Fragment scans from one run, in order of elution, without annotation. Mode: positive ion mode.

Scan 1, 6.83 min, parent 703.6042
[
703.601/43
701.551/559
699.995/66
496.335/41
380.243/85
365.134/132
365.099/43
306.207/45
284.265/237
283.263/999
233.168/38
175.133/101
117.087/118
99.076/38
]

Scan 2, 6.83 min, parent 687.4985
[
291.216/231
283.265/205
233.175/521
214.155/122
175.130/841
166.125/248
157.121/329
137.105/250
117.088/999
115.073/356
108.083/748
101.093/155
99.075/160
87.039/192
]

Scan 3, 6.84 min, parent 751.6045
[
751.608/999
749.589/47
749.373/35
748.654/49
736.978/43
604.982/36
415.351/58
337.203/53
310.278/39
284.264/112
283.265/238
262.203/36
227.201/83
88.047/39
]

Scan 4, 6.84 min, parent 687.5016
[
291.219/207
283.266/239
234.179/147
233.176/643
195.148/197
175.132/859
166.126/187
157.121/272
137.103/420
117.088/999
115.072/332
108.083/639
99.077/344
87.039/145
]

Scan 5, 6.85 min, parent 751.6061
[
751.605/999
749.534/50
689.593/27
494.294/26
291.226/30
284.268/87
283.264/252
281.247/38
256.233/37
255.229/32
227.200/43
175.125/30
127.149/26
89.055/25
]

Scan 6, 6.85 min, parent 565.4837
[
565.481/999
563.496/82
563.422/107
562.377/68
546.527/68
532.504/63
328.334/54
326.311/102
313.273/135
310.317/75
309.329/53
293.183/60
264.264/71
245.240/53
]

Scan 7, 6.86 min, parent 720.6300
[
720.636/708
718.590/84
663.455/446
623.425/72
607.406/134
551.330/134
397.387/105
306.211/94
284.265/190
283.265/999
175.129/146
157.122/86
115.071/79
101.093/101
]

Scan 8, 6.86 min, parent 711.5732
[
711.574/999
709.557/16
708.588/37
708.492/26
621.430/19
447.308/17
284.267/23
283.274/17
186.125/31
175.132/24
166.126/16
137.104/16
117.088/27
108.083/33
]

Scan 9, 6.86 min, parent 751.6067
[
751.604/999
749.603/26
749.509/33
689.587/21
589.487/23
423.361/23
415.347/20
397.388/28
312.297/23
284.267/58
283.264/119
255.230/40
227.202/26
121.097/25
]

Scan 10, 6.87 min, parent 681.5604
[
681.563/999
365.138/492
338.114/89
337.105/302
291.220/139
233.175/340
175.132/440
137.103/210
117.088/548
115.073/181
108.082/191
101.094/165
99.077/182
87.040/206
]

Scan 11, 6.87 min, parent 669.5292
[
669.531/999
667.637/57
667.549/773
666.653/38
666.521/42
487.308/33
365.133/108
338.261/31
236.154/36
233.143/28
177.089/35
115.075/70
101.082/34
91.049/63
]

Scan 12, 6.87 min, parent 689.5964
[
302.206/270
283.266/754
233.172/492
215.151/391
195.803/254
175.131/602
166.125/405
157.118/334
137.105/448
117.088/999
108.082/614
101.092/285
87.040/250
81.026/241
]

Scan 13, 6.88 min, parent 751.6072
[
751.605/999
749.593/17
749.486/26
734.934/16
689.589/24
310.285/16
284.268/24
283.263/124
269.249/15
260.125/15
255.232/54
227.182/21
225.028/19
175.130/16
]

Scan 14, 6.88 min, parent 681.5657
[
681.564/999
366.140/173
365.137/506
337.105/204
291.218/160
233.174/233
175.132/479
166.125/127
157.120/165
137.105/122
117.088/602
115.074/238
108.083/195
99.075/149
]

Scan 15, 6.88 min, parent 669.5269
[
669.529/999
668.027/49
667.622/61
667.547/701
666.622/47
365.132/62
325.194/79
311.301/73
309.281/43
259.193/52
240.155/40
231.120/45
140.081/43
101.083/40
]

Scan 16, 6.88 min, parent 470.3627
[
470.364/375
467.541/113
440.721/90
333.223/390
332.294/79
332.223/999
232.138/85
217.137/195
216.137/409
210.080/73
174.090/85
167.060/76
146.057/209
138.054/130
]

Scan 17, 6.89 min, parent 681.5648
[
681.563/999
366.140/87
365.137/422
337.106/143
233.174/237
204.153/76
175.132/307
166.127/110
157.120/76
137.106/167
117.088/444
115.072/127
108.083/302
99.076/110
]

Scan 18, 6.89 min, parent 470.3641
[
470.365/242
468.285/60
348.144/60
334.229/58
333.259/53
333.227/208
332.221/999
239.118/52
217.147/74
216.136/488
215.080/53
197.078/45
166.128/46
146.057/86
]

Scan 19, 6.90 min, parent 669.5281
[
669.527/999
667.551/969
667.336/70
666.645/57
457.342/52
365.132/126
329.143/48
312.293/110
311.296/133
309.217/55
250.989/50
233.152/47
153.010/58
91.052/50
]

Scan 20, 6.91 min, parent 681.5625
[
681.563/999
366.140/86
365.136/282
337.104/97
291.213/58
233.175/142
175.132/170
166.126/92
157.121/74
137.102/74
117.087/188
115.072/48
108.083/94
99.076/64
]

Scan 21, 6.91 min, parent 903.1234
[
903.123/999
901.148/72
900.640/83
900.284/32
900.124/75
899.728/46
899.690/40
899.618/62
854.250/36
773.957/33
679.465/68
505.339/37
233.182/33
117.087/50
]

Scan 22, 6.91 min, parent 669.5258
[
669.527/999
667.544/686
666.568/100
666.458/53
461.147/49
397.385/46
375.273/46
365.148/66
334.183/51
320.238/51
311.299/137
247.839/81
171.135/49
108.079/56
]

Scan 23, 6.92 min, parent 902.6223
[
902.621/999
900.645/152
900.594/50
900.148/157
899.665/33
898.714/76
795.548/40
679.464/35
525.836/33
505.342/32
432.337/37
313.197/32
175.132/49
157.102/32
]

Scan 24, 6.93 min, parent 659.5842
[
659.587/38
656.514/55
608.398/29
607.390/48
551.331/27
477.376/76
317.193/29
291.214/30
284.269/196
283.264/999
227.196/38
220.227/36
193.095/28
174.127/33
]

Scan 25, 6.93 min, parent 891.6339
[
888.090/405
737.500/554
679.453/484
563.378/393
505.332/451
302.214/360
273.185/679
244.168/999
233.174/563
206.137/360
186.125/835
175.129/594
159.132/362
157.101/448
]

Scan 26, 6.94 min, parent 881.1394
[
367.274/231
291.213/343
262.196/486
233.174/839
217.104/296
204.153/563
175.132/999
166.130/246
157.121/243
137.103/200
117.088/730
108.082/320
101.092/384
99.077/219
]

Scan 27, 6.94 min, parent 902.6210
[
902.622/999
900.650/153
900.142/112
899.957/38
737.502/42
679.448/67
622.414/52
621.397/56
505.332/51
331.229/62
302.206/51
291.220/39
273.195/38
233.171/53
]

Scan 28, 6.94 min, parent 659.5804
[
657.514/33
608.405/33
607.391/56
563.515/24
551.329/70
495.265/31
440.206/24
341.276/29
284.267/206
283.766/26
283.264/999
283.162/25
157.098/30
117.088/60
]

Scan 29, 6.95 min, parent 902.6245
[
902.622/999
900.639/127
900.154/115
899.620/30
898.695/45
851.566/29
737.498/47
679.461/40
447.298/37
273.186/42
233.180/34
159.134/27
117.088/34
101.091/26
]

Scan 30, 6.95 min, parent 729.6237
[
728.002/133
727.599/254
727.506/217
726.597/973
726.514/41
725.839/42
725.591/390
547.420/50
411.368/39
335.304/48
310.282/364
309.278/999
127.144/52
113.127/35
]

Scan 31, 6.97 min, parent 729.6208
[
728.012/81
727.596/139
727.513/77
726.595/324
726.504/28
725.586/108
547.439/30
441.355/22
311.286/62
310.281/153
309.278/999
195.147/27
117.087/49
99.080/23
]

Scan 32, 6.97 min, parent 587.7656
[
586.043/999
558.011/680
309.288/161
233.173/196
227.201/196
175.127/497
117.087/430
115.065/178
109.097/146
108.082/648
101.092/184
99.074/161
87.039/237
85.095/222
]

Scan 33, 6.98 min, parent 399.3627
[
399.366/999
397.376/174
397.184/83
357.992/107
353.321/107
346.998/133
341.321/81
303.305/105
299.164/182
199.071/184
195.115/81
163.073/149
109.062/101
97.058/95
]

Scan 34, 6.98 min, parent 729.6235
[
728.008/76
727.599/66
727.507/150
727.455/47
726.591/250
725.590/122
685.440/39
547.425/42
311.288/44
310.285/213
309.279/999
137.103/41
115.072/68
85.097/37
]

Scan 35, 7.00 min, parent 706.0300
[
365.133/216
291.223/141
284.265/212
283.263/999
233.174/421
227.196/101
175.132/395
173.152/162
166.127/160
137.106/136
117.086/322
115.073/147
101.091/132
87.038/148
]

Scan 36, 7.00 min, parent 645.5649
[
643.593/95
643.447/47
643.292/39
625.387/45
583.149/40
337.106/88
309.277/72
284.267/208
283.263/999
269.249/112
256.228/69
255.234/221
196.143/44
133.089/40
]

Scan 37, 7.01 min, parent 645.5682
[
643.578/65
507.422/41
475.201/34
309.276/51
285.268/82
284.269/373
283.263/999
269.209/40
255.232/315
232.115/51
207.098/33
150.060/34
133.085/34
121.013/33
]

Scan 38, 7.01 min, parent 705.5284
[
365.136/266
291.219/143
284.267/252
283.264/999
233.173/508
175.133/454
173.154/186
157.119/159
117.088/497
115.110/180
115.073/175
108.083/219
99.077/155
87.041/188
]

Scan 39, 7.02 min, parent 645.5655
[
507.433/22
337.102/38
309.288/26
284.267/217
283.265/999
269.252/30
256.240/23
255.233/368
254.112/25
209.107/22
131.080/24
123.043/25
89.058/59
85.096/27
]

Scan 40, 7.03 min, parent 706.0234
[
366.153/130
365.137/263
309.279/165
291.215/154
284.268/122
283.264/999
233.174/274
195.153/169
175.133/508
173.151/248
166.125/240
137.102/133
117.087/498
115.071/159
]

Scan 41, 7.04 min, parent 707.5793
[
707.580/999
365.138/179
310.279/44
284.265/53
283.262/212
233.174/55
175.134/148
173.151/68
166.125/43
159.131/35
137.103/39
117.086/161
115.109/86
108.080/62
]

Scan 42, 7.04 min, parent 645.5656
[
643.313/51
569.513/57
319.215/50
309.277/70
285.269/88
284.272/229
283.265/999
269.245/81
256.237/54
255.233/228
228.210/56
227.200/102
117.101/55
85.097/55
]

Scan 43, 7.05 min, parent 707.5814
[
707.579/999
705.566/31
366.142/28
365.137/143
349.254/34
284.272/38
283.264/96
233.174/45
175.133/73
173.152/42
166.127/44
117.087/103
108.082/31
99.074/52
]

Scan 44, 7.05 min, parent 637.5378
[
637.539/999
635.541/38
622.024/49
554.014/21
423.367/28
408.303/23
365.146/21
345.220/26
315.087/21
309.283/24
205.000/27
176.136/23
166.126/22
99.077/25
]

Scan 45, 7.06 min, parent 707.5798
[
707.579/999
705.383/22
366.135/20
365.137/76
284.272/24
283.262/23
233.175/19
186.124/17
175.132/44
137.107/23
117.087/55
115.108/18
108.083/32
99.077/37
]

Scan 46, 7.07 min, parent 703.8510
[
563.384/161
368.824/146
365.138/999
310.284/442
309.282/988
284.270/200
283.262/935
233.176/285
175.133/546
173.154/157
157.122/146
137.104/164
117.089/696
108.082/414
]

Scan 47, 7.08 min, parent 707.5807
[
707.580/999
705.567/18
366.143/31
365.135/120
309.280/31
283.265/31
233.175/40
215.152/19
175.134/46
166.126/33
137.105/60
117.088/99
101.093/31
87.039/17
]

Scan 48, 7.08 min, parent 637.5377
[
637.539/999
635.548/14
635.517/26
634.532/14
634.492/18
617.610/20
423.359/39
381.294/24
337.102/29
311.299/14
309.284/13
283.265/28
217.097/24
213.121/13
]

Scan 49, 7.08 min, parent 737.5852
[
737.587/999
734.635/49
734.500/41
654.380/39
612.992/41
433.298/41
417.249/44
337.105/47
327.294/40
283.251/40
247.831/39
223.087/39
217.113/41
179.182/40
]

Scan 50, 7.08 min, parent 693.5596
[
693.567/999
679.461/172
621.412/164
505.335/151
447.292/167
398.781/180
389.249/151
349.252/170
233.180/188
215.145/183
196.136/156
195.147/151
186.122/289
175.130/225
]

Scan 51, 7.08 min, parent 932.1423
[
932.138/999
930.163/301
929.719/273
929.172/234
927.733/179
920.650/167
793.018/201
621.412/173
561.357/206
360.248/184
309.832/167
263.132/201
214.140/179
199.078/206
]

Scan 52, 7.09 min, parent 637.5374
[
637.540/999
635.509/8
635.480/8
608.009/7
424.325/7
423.361/14
325.217/8
309.274/12
295.158/9
284.272/13
283.265/11
217.101/11
128.077/7
79.059/8
]

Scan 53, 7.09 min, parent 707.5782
[
707.580/999
366.140/27
365.139/129
310.288/16
291.217/25
283.270/28
267.177/23
233.177/21
175.133/55
173.113/20
166.125/35
117.090/38
115.072/40
108.082/50
]

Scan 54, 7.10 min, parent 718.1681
[
715.477/190
679.446/176
663.456/263
607.388/270
551.321/263
495.270/297
377.332/176
371.244/183
283.267/999
282.255/228
281.248/764
267.176/207
117.089/294
115.073/249
]

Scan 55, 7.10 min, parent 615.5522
[
447.287/50
377.327/34
298.276/34
284.301/40
284.265/259
283.263/999
233.177/36
219.218/36
217.105/149
195.141/62
185.105/34
157.120/39
137.105/54
127.145/46
]

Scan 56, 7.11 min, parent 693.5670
[
693.562/999
691.478/76
505.341/63
447.299/101
244.165/80
233.173/109
186.126/72
185.109/68
176.789/76
175.130/206
166.127/77
117.088/191
99.075/73
81.095/60
]

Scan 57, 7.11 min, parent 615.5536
[
393.974/58
351.939/43
285.272/38
285.239/37
284.266/193
283.263/999
244.171/39
217.150/45
217.103/84
215.153/87
175.130/72
137.108/40
99.113/56
87.039/46
]

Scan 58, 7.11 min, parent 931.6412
[
931.648/999
929.666/79
929.168/204
928.795/72
928.704/93
927.700/55
795.538/57
681.473/53
642.414/57
620.389/51
310.288/48
175.135/50
137.103/50
101.092/48
]

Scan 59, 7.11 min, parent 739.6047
[
739.607/422
737.594/999
737.496/61
661.483/71
433.308/54
420.951/61
390.279/62
309.284/67
244.168/51
206.151/64
175.134/51
159.135/53
115.074/61
108.085/58
]

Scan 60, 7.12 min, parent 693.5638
[
693.564/999
617.452/64
505.335/66
291.208/56
273.192/56
233.174/90
215.149/41
195.803/61
186.124/52
175.135/69
166.120/40
117.088/189
108.078/93
99.078/112
]

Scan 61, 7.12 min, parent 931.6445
[
931.645/999
929.668/113
929.186/49
929.156/39
928.564/36
708.716/45
505.321/32
447.288/46
419.301/32
389.256/38
234.175/34
215.141/41
197.128/33
186.107/57
]

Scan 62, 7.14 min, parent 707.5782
[
707.579/999
433.338/23
366.137/22
365.137/143
291.218/31
273.194/23
234.177/18
233.176/28
215.146/21
175.133/57
166.129/21
117.087/50
115.073/19
87.039/27
]

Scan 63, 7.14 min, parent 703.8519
[
365.136/709
310.285/227
309.278/999
309.220/178
291.220/199
283.270/182
233.176/674
215.153/262
175.131/590
159.136/189
157.118/259
137.103/381
117.088/818
99.075/461
]

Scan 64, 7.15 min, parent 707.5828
[
707.578/999
505.336/20
433.337/26
389.252/32
366.142/30
365.138/110
291.211/20
175.133/83
166.126/25
157.122/34
157.101/25
137.105/51
117.088/82
115.073/36
]

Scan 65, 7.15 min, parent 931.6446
[
931.644/999
929.667/163
929.167/154
679.457/30
621.434/46
506.349/29
505.324/29
447.303/31
389.244/32
342.136/32
332.218/35
233.170/36
186.116/31
115.072/42
]

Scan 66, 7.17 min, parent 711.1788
[
709.583/295
709.471/73
708.585/832
707.580/999
563.375/102
433.333/66
389.251/81
366.136/116
365.140/97
233.174/109
175.132/141
137.104/131
117.088/159
108.081/135
]

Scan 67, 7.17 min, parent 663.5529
[
663.556/999
661.541/35
608.389/66
607.393/215
601.538/65
552.333/88
551.328/165
497.275/38
496.276/44
495.268/119
351.179/31
284.266/76
283.265/180
255.232/117
]

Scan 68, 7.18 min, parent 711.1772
[
709.590/260
708.584/725
707.577/999
433.327/94
366.138/93
365.141/98
291.216/109
233.177/126
215.151/139
175.132/283
166.128/122
157.120/92
117.088/222
108.081/159
]

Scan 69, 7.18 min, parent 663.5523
[
663.552/999
661.531/32
608.389/59
607.397/133
552.336/27
551.335/93
495.264/32
355.190/23
310.278/24
284.264/38
283.262/127
255.229/36
167.110/24
95.080/22
]

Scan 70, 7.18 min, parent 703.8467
[
425.316/192
365.137/450
309.280/564
291.218/172
283.263/190
233.174/135
175.130/994
166.124/255
137.105/350
117.087/999
115.073/277
108.083/287
99.078/230
87.039/340
]

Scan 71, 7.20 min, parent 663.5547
[
663.554/999
661.564/44
608.393/68
607.400/37
601.544/20
551.331/60
496.276/28
495.263/57
439.203/36
310.282/26
284.270/50
283.263/131
255.235/22
139.070/26
]

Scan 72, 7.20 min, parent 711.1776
[
709.588/217
708.585/743
707.580/999
447.293/122
365.139/86
233.175/193
195.149/110
175.131/141
166.128/80
157.121/116
137.104/82
117.089/154
108.084/157
87.039/89
]

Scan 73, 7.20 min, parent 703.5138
[
365.138/385
309.277/774
292.224/184
291.216/184
233.175/324
204.156/290
176.135/162
175.133/755
166.126/479
157.118/343
137.105/525
117.089/999
115.071/198
108.081/256
]

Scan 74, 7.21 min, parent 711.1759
[
709.583/227
708.582/679
707.580/999
366.142/207
365.135/249
273.192/202
233.174/299
195.148/181
186.123/178
137.104/381
117.088/309
108.082/418
99.076/234
87.039/227
]

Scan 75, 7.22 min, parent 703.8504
[
641.575/134
365.139/445
349.256/187
309.280/565
291.215/189
233.175/350
175.132/999
137.104/398
117.088/586
115.074/262
108.082/522
101.091/179
99.076/181
87.037/156
]

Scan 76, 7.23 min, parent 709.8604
[
707.579/999
707.490/121
621.416/112
365.138/469
254.182/99
233.175/137
195.148/161
185.116/99
175.133/148
166.125/116
157.120/129
137.103/186
117.087/216
115.071/112
]

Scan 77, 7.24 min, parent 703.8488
[
541.405/160
365.136/451
349.261/170
310.281/197
309.280/763
291.215/243
233.173/312
175.130/965
166.124/179
137.104/438
117.087/995
115.072/296
108.082/999
101.094/142
]

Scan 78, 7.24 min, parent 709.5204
[
707.580/999
563.371/108
365.138/290
291.221/113
215.148/174
206.141/118
195.148/117
175.132/285
166.125/130
137.104/120
117.087/379
115.071/112
108.082/144
99.077/104
]

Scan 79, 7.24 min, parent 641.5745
[
639.543/279
639.397/22
638.540/999
637.543/100
621.420/18
617.433/21
437.793/29
342.297/20
310.288/42
309.279/535
240.986/20
217.097/28
186.129/22
117.080/21
]

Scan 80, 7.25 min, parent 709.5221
[
707.578/999
366.137/194
365.137/548
291.215/137
273.194/167
233.174/283
206.141/152
195.151/174
186.124/133
175.131/350
166.126/286
117.088/292
108.082/247
101.093/148
]

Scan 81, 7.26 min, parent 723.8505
[
720.645/206
720.579/238
685.447/199
664.451/418
663.454/999
607.381/244
554.871/263
551.317/177
495.263/299
283.263/173
269.243/161
213.123/222
175.133/247
117.089/302
]

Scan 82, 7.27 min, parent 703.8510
[
365.137/346
309.280/475
291.214/242
233.175/668
204.154/219
175.131/881
166.127/326
157.121/380
137.104/270
117.088/999
115.072/225
108.082/315
101.092/192
99.077/284
]

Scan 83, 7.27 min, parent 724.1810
[
685.436/386
664.456/475
663.449/999
607.384/391
564.380/341
551.360/321
495.258/400
331.222/356
307.113/326
291.209/559
233.178/430
186.123/346
175.131/445
117.087/440
]

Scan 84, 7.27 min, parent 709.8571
[
707.580/999
366.141/178
365.136/722
291.217/180
233.175/365
215.152/315
195.800/162
186.123/290
175.132/264
166.125/352
137.104/458
117.087/347
108.083/376
99.076/170
]

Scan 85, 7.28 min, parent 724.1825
[
664.453/614
663.448/999
607.395/282
551.327/326
505.328/288
496.338/269
495.264/298
467.299/269
306.200/250
233.173/366
175.133/542
117.089/470
115.075/454
99.077/439
]

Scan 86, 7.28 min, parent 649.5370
[
649.540/842
647.772/46
611.506/51
543.369/52
423.364/94
338.111/178
338.065/40
337.107/999
325.205/38
311.244/38
286.182/44
165.125/63
124.117/44
117.087/44
]

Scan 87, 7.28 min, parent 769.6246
[
769.616/999
767.612/149
766.625/228
765.664/58
765.584/66
431.117/56
285.129/68
270.250/64
262.193/60
255.237/107
227.126/56
204.150/56
179.004/60
131.102/56
]

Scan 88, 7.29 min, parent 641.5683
[
639.551/281
638.603/83
638.541/999
638.479/63
638.420/48
637.536/163
630.002/39
459.365/35
399.260/36
325.202/93
311.282/72
310.282/178
309.278/711
271.264/46
]

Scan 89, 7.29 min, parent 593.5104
[
593.509/999
591.460/48
590.613/22
590.512/26
590.371/22
433.354/22
402.283/30
339.317/22
309.292/25
255.229/22
149.041/25
138.051/26
137.131/35
117.086/25
]

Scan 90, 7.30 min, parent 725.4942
[
725.496/999
664.458/144
663.461/177
607.387/203
496.322/89
467.307/123
447.290/94
291.219/93
267.173/95
204.089/114
186.126/109
175.135/277
137.105/117
117.088/120
]

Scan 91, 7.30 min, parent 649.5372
[
649.538/758
647.776/56
647.468/42
466.383/33
338.109/364
337.151/36
337.107/999
335.177/36
295.265/30
244.168/30
153.053/30
127.089/37
117.088/30
83.054/36
]

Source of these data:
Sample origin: Homo sapiens
Instrument: maXis
Sample: clinical group: healthy; material: skin
Study: DrugMetabolism
